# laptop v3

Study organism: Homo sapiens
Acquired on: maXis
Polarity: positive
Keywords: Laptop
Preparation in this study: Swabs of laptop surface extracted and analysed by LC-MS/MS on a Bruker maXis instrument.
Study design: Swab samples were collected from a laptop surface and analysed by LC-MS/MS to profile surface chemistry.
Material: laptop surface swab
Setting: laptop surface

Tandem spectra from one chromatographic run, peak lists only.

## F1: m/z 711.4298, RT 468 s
strong (>30%): 711.4310
weak (<5%): 173.9811 375.1915 466.0515 510.8507 575.3751 642.4402 662.4127 665.9468 675.1894 678.4496 685.7708 687.1357 688.8151 708.3441 708.4833 708.9412 709.4786

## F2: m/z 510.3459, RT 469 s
strong (>30%): 510.3462
weak (<5%): 467.3471 468.3541

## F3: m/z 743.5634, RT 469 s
strong (>30%): 743.5640
weak (<5%): 277.1478 300.1523 401.2318 489.3268 685.4667 711.4255 711.9283 714.4661 741.4923 741.5179 741.9250

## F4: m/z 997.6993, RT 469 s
strong (>30%): 997.6982
weak (<5%): 159.9677 226.9498 233.1161 362.9973 401.2243 489.3484 534.3768 535.2873 553.4107 593.3875 658.4186 967.8343 980.0018 993.6275 994.6632 995.6104 995.6954

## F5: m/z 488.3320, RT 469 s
strong (>30%): 488.3333
medium (5-30%): 233.1147
weak (<5%): 124.0824 234.1189 235.1326 485.3652 485.3939 486.3431

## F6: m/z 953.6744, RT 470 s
strong (>30%): 953.6744
weak (<5%): 233.1179 477.3623 478.3447 489.3484 490.3408 507.3286 949.6589 949.7977 950.6514 951.6159 951.6772

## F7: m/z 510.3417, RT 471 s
strong (>30%): 510.3455
weak (<5%): 125.0923 212.1758 297.9985 343.1783 356.9839 442.9809 444.3066 452.3142 463.3162 467.3524 494.2997 506.8002 507.3351 507.3719 508.3867

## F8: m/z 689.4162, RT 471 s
strong (>30%): 689.4170
medium (5-30%): 361.2262 371.2535 419.2338 656.9226 657.4022 685.4294 685.4742 685.9410 686.3738 686.4701 687.4673
weak (<5%): 477.3711 533.3813 618.4022 684.9316 686.6968 687.5478

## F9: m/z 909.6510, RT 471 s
strong (>30%): 909.6494
weak (<5%): 907.4053 908.1129

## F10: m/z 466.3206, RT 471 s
strong (>30%): 466.3200
weak (<5%): 52.0715 129.9878 153.1221 223.1440 236.1326 276.1583 401.2677 402.3177 407.4349 429.3596 433.3323 463.2318 463.3463 463.3668 463.4158 463.5442 464.0881

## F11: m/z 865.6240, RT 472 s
strong (>30%): 865.6248
weak (<5%): 158.9630 226.9481 477.3535 771.7040 794.4615 795.5435 831.5670 836.5803 861.5884 862.6386 863.5818

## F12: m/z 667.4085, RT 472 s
strong (>30%): 599.4285 600.4341 665.4945 667.4066
medium (5-30%): 601.4332 602.4412 621.4081 622.4075 633.9175 664.4497 664.4805 664.4904 664.9203
weak (<5%): 409.2705 623.4310 624.4124 626.1566 653.1506

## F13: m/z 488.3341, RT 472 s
strong (>30%): 233.1151 488.3329
medium (5-30%): 234.1203 235.1292 485.3643 486.3547
weak (<5%): 100.9843 150.0643 167.0824 226.9489 278.2108 281.0971 335.0831 374.2434 397.2804 423.3693 485.2141 486.6694

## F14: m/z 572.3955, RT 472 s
strong (>30%): 460.2719 572.3971
medium (5-30%): 173.1534 174.1318 175.1092 202.1258 220.1335 221.1181 248.1277 267.1403 288.1212 289.1246 348.1434 400.2411 401.2569 461.2768 512.3685 569.3865

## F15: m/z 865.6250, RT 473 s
strong (>30%): 865.6260
weak (<5%): 158.9650 863.6070

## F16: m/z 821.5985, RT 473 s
strong (>30%): 821.5976
weak (<5%): 161.1425 175.0689 230.1036 477.3550 478.3566 483.3768 499.3334 527.3189 647.4858 751.1733 788.0045 808.8465 818.0612 818.5336 819.0259 819.4277 819.5709

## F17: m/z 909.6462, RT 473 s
strong (>30%): 909.6493
medium (5-30%): 907.6441
weak (<5%): 129.9902 202.0783 226.9511 278.2608 335.2327 420.2986 436.2366 500.3098 511.3557 641.0572 676.0745 677.5281 777.4657 905.6245 906.6282 907.6071

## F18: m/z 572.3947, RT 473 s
strong (>30%): 175.1123 202.1199 220.1259 248.1283 255.1520 267.2797 315.1659 317.1784 317.8860 359.2343 377.2221 427.2953 429.2834 460.2655 512.3746 513.4093 514.4161 543.3900

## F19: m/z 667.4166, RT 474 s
strong (>30%): 599.4244 664.4321 665.4794
medium (5-30%): 104.9958 203.0505 203.1255 409.2454 600.4332 621.4119 634.4036 634.9231 642.2308 663.4404 663.4997 663.9395 664.4879 664.9357 667.4177

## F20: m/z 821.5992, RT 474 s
strong (>30%): 821.5987
weak (<5%): 818.5240 819.5626

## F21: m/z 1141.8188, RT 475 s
strong (>30%): 1141.8184
weak (<5%): 135.0763 139.0758 205.0970 227.9520 251.1278 265.9841 359.2390 367.1545 471.9172 486.1479 510.2365 517.3895 589.4099 648.4082 691.4227 917.5474 1137.7644

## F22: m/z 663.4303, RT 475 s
strong (>30%): 663.4318
medium (5-30%): 599.4286 660.4828 661.4679
weak (<5%): 277.1445 317.1796 377.2283 409.2568 456.8519 561.3740 571.7030 582.4130 600.4306 621.4086 626.9370 659.4839 660.4094 660.9388

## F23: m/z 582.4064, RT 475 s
strong (>30%): 582.4058

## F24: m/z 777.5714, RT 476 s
strong (>30%): 777.5712
weak (<5%): 775.5334 775.6044 775.9195 775.9785

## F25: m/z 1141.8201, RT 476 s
strong (>30%): 1141.8187
weak (<5%): 226.9527 777.5505 1138.6959 1139.4907 1139.7966 1139.9971

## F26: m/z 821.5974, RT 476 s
strong (>30%): 821.5945
medium (5-30%): 819.5595
weak (<5%): 175.0701 226.9515 359.1783 375.2610 395.2113 582.9103 583.9095 598.4714 622.8766 741.0989 786.5411 801.2028 817.5599 817.6182 818.5695 819.2361

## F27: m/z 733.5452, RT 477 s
strong (>30%): 733.5447
weak (<5%): 197.9722 226.9471 335.1793 712.0775 730.5019 731.5126

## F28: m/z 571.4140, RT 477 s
strong (>30%): 173.1542 231.1958 569.3728
medium (5-30%): 115.1107 174.1566 185.1315 214.1516 233.1747 311.2220 369.2678 371.2421 372.2396 427.3029 429.2807 445.3126 568.3732 568.8725 569.4044

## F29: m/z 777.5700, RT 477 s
strong (>30%): 777.5694
medium (5-30%): 775.5356
weak (<5%): 197.1534 334.2027 348.6634 431.2567 477.2186 485.3509 488.5132 512.2366 607.5239 641.4087 739.4523 768.0430 773.5330 774.3836 774.9937 775.9653

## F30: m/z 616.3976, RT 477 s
strong (>30%): 582.4045 582.9051 583.4058
medium (5-30%): 583.9086
weak (<5%): 333.1647 334.1684 479.3704 584.4101 613.4323 614.4007 614.4461
